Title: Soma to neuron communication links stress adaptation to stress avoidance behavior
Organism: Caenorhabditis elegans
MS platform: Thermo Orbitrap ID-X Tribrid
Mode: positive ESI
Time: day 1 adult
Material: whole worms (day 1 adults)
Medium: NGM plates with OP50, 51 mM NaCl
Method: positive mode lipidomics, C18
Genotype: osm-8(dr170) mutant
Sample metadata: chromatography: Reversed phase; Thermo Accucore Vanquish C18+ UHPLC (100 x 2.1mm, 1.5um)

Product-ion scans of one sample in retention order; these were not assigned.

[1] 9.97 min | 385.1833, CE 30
• 109.0647;999
• 59.0600;794
• 88.1121;646
• 97.0644;565
• 342.1550;489
• 83.1174;453
• 207.2200;425
• 111.8949;409

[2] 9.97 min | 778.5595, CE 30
• 595.4687;999
• 146.9820;918
• 589.5200;410
• 719.4583;352
• 86.0967;330
• 184.0730;264
• 114.8576;174
• 217.7648;132

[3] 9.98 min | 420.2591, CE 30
• 59.0605;999
• 74.0962;958
• 59.7165;929
• 99.0445;912
• 69.8353;908

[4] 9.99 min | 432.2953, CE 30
• 88.1118;999
• 59.0604;296
• 285.7044;222
• 123.0810;204

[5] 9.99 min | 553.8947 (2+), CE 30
• 340.3203;999
• 453.8418;575
• 553.8959;504
• 454.3451;374
• 123.1168;343
• 862.0636;312
• 485.2838;288
• 1056.2606;288
• 165.1442;274
• 197.0472;218
• 174.2488;210

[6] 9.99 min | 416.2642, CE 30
• 88.1120;999
• 59.0606;469
• 102.1276;418
• 131.8268;340
• 328.9348;324

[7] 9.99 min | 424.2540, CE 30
• 201.2199;999
• 89.0597;994
• 80.5917;857
• 204.4336;853
• 278.7741;820

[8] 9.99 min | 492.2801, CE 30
• 102.1274;999
• 88.1120;626
• 59.0604;591
• 246.1460;480

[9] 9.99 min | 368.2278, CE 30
• 132.9029;999
• 74.0694;934
• 77.9506;870
• 86.9845;797

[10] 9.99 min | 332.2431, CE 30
• 88.1124;999
• 169.0856;991
• 287.7696;731
• 60.0807;721

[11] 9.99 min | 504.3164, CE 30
• 88.1119;999
• 102.1277;645
• 123.0796;479
• 312.0738;439
• 123.0403;416
• 276.0604;401
• 253.2194;388

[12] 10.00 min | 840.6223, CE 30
• 184.0731;999
• 625.5228;217
• 409.4319;166
• 445.8752;147
• 515.0148;130
• 316.9255;129
• 389.8902;115
• 122.9598;107

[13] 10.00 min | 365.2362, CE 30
• 54.0128;999
• 61.4757;729
• 284.9464;716
• 350.1607;693

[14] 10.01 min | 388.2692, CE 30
• 88.1117;999
• 74.0964;184
• 138.3586;175
• 218.7209;149
• 198.3387;141

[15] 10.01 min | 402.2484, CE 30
• 88.1118;999
• 102.1286;400
• 81.0244;370
• 174.1935;354
• 332.7972;342

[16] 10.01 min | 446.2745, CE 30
• 88.1121;999
• 102.1276;290
• 425.1695;286
• 97.0645;253

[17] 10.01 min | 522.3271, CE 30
• 88.1121;999
• 97.0641;860
• 99.0435;616
• 369.0846;610
• 494.3798;582

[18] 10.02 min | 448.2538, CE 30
• 88.1118;999
• 151.9142;221
• 129.9803;211
• 169.0877;209

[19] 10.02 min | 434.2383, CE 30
• 88.1119;999
• 74.0966;787
• 78.0452;435
• 252.7799;413
• 59.0602;393
• 286.1580;381
• 53.0252;346

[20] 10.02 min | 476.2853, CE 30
• 88.1121;999
• 59.0605;496
• 202.0834;485
• 394.8522;484
• 169.0865;478
• 440.4973;468
• 303.0366;467
• 435.4602;460
• 200.8063;436
• 73.9240;377

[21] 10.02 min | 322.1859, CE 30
• 97.7786;999
• 255.2079;913
• 55.9813;877
• 63.3909;858
• 69.3247;832
• 273.3873;770

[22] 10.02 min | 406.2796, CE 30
• 88.1122;999
• 379.6715;721
• 198.0042;707
• 136.2906;626

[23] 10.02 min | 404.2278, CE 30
• 88.1117;999
• 93.6165;781
• 286.0218;638
• 54.3650;601
• 216.6432;596
• 64.3319;593
• 363.3676;571
• 278.6836;565

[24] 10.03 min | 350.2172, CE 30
• 179.0426;999
• 307.5100;931
• 59.0489;867

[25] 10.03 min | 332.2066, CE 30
• 88.1117;999
• 165.4630;578
• 65.8094;555
• 311.3597;530
• 95.6743;501

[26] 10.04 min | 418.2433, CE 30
• 88.1124;999
• 74.0968;488
• 89.0419;437
• 340.9932;412

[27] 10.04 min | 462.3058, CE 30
• 88.1120;999
• 59.0602;601
• 243.9042;379
• 74.1065;353
• 75.0202;344
• 99.9237;330

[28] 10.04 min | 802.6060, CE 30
• 184.0730;999
• 744.5569;66

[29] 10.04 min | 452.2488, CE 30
• 54.9413;999
• 299.8436;927

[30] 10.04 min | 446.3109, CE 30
• 88.1120;999
• 93.1875;281
• 405.1928;267
• 50.1333;235
• 72.4686;235

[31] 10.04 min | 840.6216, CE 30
• 184.0731;999
• 625.5172;54
• 782.5847;51
• 323.7451;41
• 321.1956;35
• 124.9997;34

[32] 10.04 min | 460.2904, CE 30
• 88.1120;999
• 383.3132;856
• 159.0656;799
• 119.0858;693
• 99.0442;531
• 283.0292;497
• 98.8782;484

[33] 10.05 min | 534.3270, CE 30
• 429.4599;999
• 85.9785;986
• 457.4436;944
• 190.4406;859
• 74.2040;823

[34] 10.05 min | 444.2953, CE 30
• 88.1120;999
• 59.0603;475
• 338.8337;414
• 102.1279;410
• 120.0223;330

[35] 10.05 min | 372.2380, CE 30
• 148.6151;999
• 88.1120;952
• 125.9681;824
• 162.8687;787
• 80.2806;778
• 76.6032;777
• 129.5586;762
• 129.7212;729
• 75.6269;712

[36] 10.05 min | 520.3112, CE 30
• 88.1124;999
• 361.7485;569
• 79.9130;546
• 255.9492;508

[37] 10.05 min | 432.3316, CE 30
• 88.1120;999
• 149.1526;332
• 128.8426;303
• 314.9931;299
• 135.9475;262

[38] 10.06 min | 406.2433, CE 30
• 88.1118;999
• 103.6970;945
• 137.7361;865
• 65.8221;833
• 181.2872;769
• 220.4712;734
• 175.3387;728
• 87.7896;718
• 259.9029;703

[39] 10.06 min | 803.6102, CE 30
• 184.0730;999
• 621.4847;576
• 146.9814;450
• 745.4647;183
• 86.0962;168
• 599.5033;115
• 185.0773;113
• 307.3277;38
• 97.8706;32

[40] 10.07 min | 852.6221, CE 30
• 184.0732;999
• 794.5712;96
• 126.4371;53
• 205.6783;47

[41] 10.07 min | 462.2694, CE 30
• 88.1120;999
• 153.2277;584
• 110.5738;474
• 89.1015;468
• 207.6246;466
• 59.7663;456
• 118.5857;438
• 100.6666;432

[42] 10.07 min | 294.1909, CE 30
• 250.8470;999
• 195.2250;977
• 123.0814;964
• 248.8091;887
• 77.0194;872
• 149.1877;789

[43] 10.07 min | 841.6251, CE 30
• 184.0732;999
• 625.5182;282
• 185.0767;153
• 341.3058;149
• 102.0546;124
• 783.5773;58
• 113.1179;49
• 394.0419;46
• 410.2925;45
• 158.8913;44

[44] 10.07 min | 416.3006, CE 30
• 88.1122;999
• 54.4186;521
• 126.0280;503
• 149.9030;486
• 89.2977;478
• 63.8451;477

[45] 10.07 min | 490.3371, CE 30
• 88.1119;999
• 59.0604;489
• 73.0650;477
• 88.0996;398
• 282.9828;382
• 116.9699;380
• 355.8760;325

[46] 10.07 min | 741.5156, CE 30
• 600.4985;999
• 315.2786;392
• 338.7598;324
• 162.1969;280

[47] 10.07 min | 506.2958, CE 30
• 88.1119;999
• 97.5377;827
• 178.5829;646
• 71.2050;613
• 57.5036;593

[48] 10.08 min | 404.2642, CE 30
• 88.1120;999
• 232.0957;378
• 50.6250;368
• 338.1884;354
• 52.3163;328

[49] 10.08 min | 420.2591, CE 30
• 177.7649;999
• 189.7861;872
• 213.4216;867
• 70.6225;849
• 101.0985;846
• 81.9815;845
• 69.5537;746

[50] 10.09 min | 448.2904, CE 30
• 88.1122;999
• 281.8143;335
• 51.4643;331
• 195.4466;328
• 59.0603;302
• 60.4141;295

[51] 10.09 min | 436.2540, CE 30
• 149.0231;999
• 99.0430;177
• 53.0721;159
• 280.9590;153
• 178.7983;151
• 167.0345;148

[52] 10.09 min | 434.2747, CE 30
• 88.1118;999
• 74.0965;768
• 113.0592;665
• 97.0644;573

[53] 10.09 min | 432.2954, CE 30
• 88.1119;999
• 233.9297;325
• 120.7724;313
• 119.0860;300
• 52.5872;266

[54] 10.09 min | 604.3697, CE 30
• 427.2509;999
• 149.1495;162
• 88.1115;156
• 136.0526;153

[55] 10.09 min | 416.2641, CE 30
• 88.1120;999
• 51.9608;321
• 196.9669;307
• 53.9451;300
• 168.2095;288
• 88.0884;282

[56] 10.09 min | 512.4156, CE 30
• 89.0597;999
• 133.0863;859
• 458.1129;454
• 323.7054;389
• 63.0847;375

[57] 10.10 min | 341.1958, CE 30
• 246.8936;999
• 108.0562;987

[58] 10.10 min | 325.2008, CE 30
• 85.3468;999
• 170.8350;931

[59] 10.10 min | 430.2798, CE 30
• 74.0967;999
• 88.1118;916
• 322.2515;757
• 61.0324;701
• 183.2224;690
• 304.8745;682

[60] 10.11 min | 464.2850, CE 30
• 328.4160;999
• 59.5437;974
• 79.5107;942
• 139.3278;927
• 337.0291;907
• 155.2174;874
• 179.3157;857
• 199.1023;856
• 56.9408;749
